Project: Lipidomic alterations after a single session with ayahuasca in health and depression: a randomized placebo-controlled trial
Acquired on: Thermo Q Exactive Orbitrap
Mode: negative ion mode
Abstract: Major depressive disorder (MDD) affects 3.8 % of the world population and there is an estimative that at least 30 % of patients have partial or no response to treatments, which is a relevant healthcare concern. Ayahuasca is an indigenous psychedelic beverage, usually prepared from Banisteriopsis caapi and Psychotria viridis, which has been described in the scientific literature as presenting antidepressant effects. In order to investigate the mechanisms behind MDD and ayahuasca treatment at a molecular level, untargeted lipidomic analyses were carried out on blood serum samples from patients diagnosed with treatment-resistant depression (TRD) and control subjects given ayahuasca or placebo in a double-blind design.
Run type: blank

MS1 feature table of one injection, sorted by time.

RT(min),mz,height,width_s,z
8.93,239.129,1.8e5,20,-
8.93,116.579,1.8e5,66,-
8.93,257.139,1.6e5,11,-
8.93,328.959,1.6e5,7,-
8.93,387.275,1.6e5,14,-
8.93,415.233,1.5e5,4,-
8.93,341.196,1.5e5,5,-
8.94,604.252,3.9e5,15,-
8.94,367.358,3.3e5,20,-
8.94,621.262,2.8e5,27,-
8.94,693.302,2.2e5,39,-
8.94,625.286,2.2e5,25,-
8.94,509.315,2.2e5,4,-
8.94,839.574,2.2e5,6,-
8.94,243.160,1.5e5,5,-
8.94,745.495,1.5e5,5,-
8.94,466.433,1.4e5,8,-
8.94,294.179,1.4e5,8,-
8.95,479.306,1.8e5,17,-
8.95,466.038,1.7e5,26,-
8.95,747.329,1.5e5,7,-
8.95,408.869,1.4e5,8,-
8.95,229.045,1.1e5,12,-
8.96,525.309,3.4e5,34,-
8.96,637.305,2.0e5,7,-
8.96,173.118,1.8e5,17,-
8.96,275.150,1.7e5,9,-
8.96,449.099,1.5e5,7,-
8.96,357.192,1.2e5,7,-
8.96,245.103,1.2e5,9,-
8.98,228.205,2.4e5,13,-
8.98,425.364,1.9e5,9,-
8.98,271.119,1.8e5,17,-
8.98,203.983,1.7e5,19,-
8.98,761.596,1.4e5,6,-
8.98,333.155,1.0e5,4,-
8.99,563.276,3.1e5,20,-
8.99,465.243,2.5e5,4,-
8.99,141.061,1.7e5,101,-
8.99,366.270,1.6e5,5,-
8.99,301.077,1.3e5,6,-
9.00,480.325,4.0e5,60,-
9.00,466.337,3.6e5,12,-
9.00,519.349,2.7e5,23,-
9.00,684.597,2.1e5,35,-
9.00,445.268,2.1e5,8,-
9.00,510.354,2.0e5,12,-
9.00,551.343,1.9e5,4,-
9.00,116.453,1.4e5,50,-
9.01,137.027,4.1e5,7,-
9.01,677.290,1.6e5,7,-
9.01,803.263,1.5e5,9,-
9.01,343.176,1.4e5,8,-
9.01,216.920,1.4e5,5,-
9.01,131.061,1.3e5,6,-
9.02,209.969,1.6e5,35,-
9.02,157.050,1.2e5,9,-
9.02,169.017,1.0e5,7,-
9.04,141.011,2.6e5,8,-
9.04,144.111,2.3e5,11,-
9.04,259.119,1.8e5,23,-
9.04,183.004,1.4e5,7,-
9.04,351.221,1.1e5,6,-
9.05,855.592,2.6e5,56,-
9.05,304.964,2.5e5,43,-
9.05,565.267,2.1e5,11,-
9.05,431.228,2.0e5,32,-
9.05,913.557,1.8e5,5,-
9.05,122.033,1.2e5,10,-
9.05,182.988,9.8e4,5,-
9.06,211.134,2.0e5,55,-
9.06,411.348,1.6e5,4,-
9.07,315.181,2.1e5,5,-
9.07,446.260,2.0e5,5,-
9.07,201.077,1.9e5,17,-
9.07,317.197,1.5e5,21,-
9.07,794.570,1.4e5,5,-
9.07,189.979,1.2e5,7,-
9.08,137.027,3.4e5,5,-
9.08,203.030,3.2e5,74,-
9.08,846.621,2.2e5,12,-
9.08,465.234,2.1e5,6,-
9.08,336.964,1.9e5,24,-
9.08,301.166,1.7e5,9,-
9.08,659.549,1.3e5,8,-
9.08,100.934,1.2e5,10,-
9.10,241.145,1.9e5,16,-
9.10,345.228,1.4e5,6,-
9.10,245.997,1.3e5,9,-
9.10,200.945,1.3e5,12,-
9.10,371.171,1.2e5,8,-
9.11,454.292,4.1e5,23,-
9.11,465.583,3.3e5,9,1
9.11,127.040,2.1e5,11,-
9.11,776.614,2.0e5,7,-
9.11,495.318,1.8e5,11,-
9.11,686.568,1.7e5,6,-
9.11,156.944,1.7e5,20,-
9.11,173.082,1.7e5,8,-
9.11,377.004,1.5e5,5,-
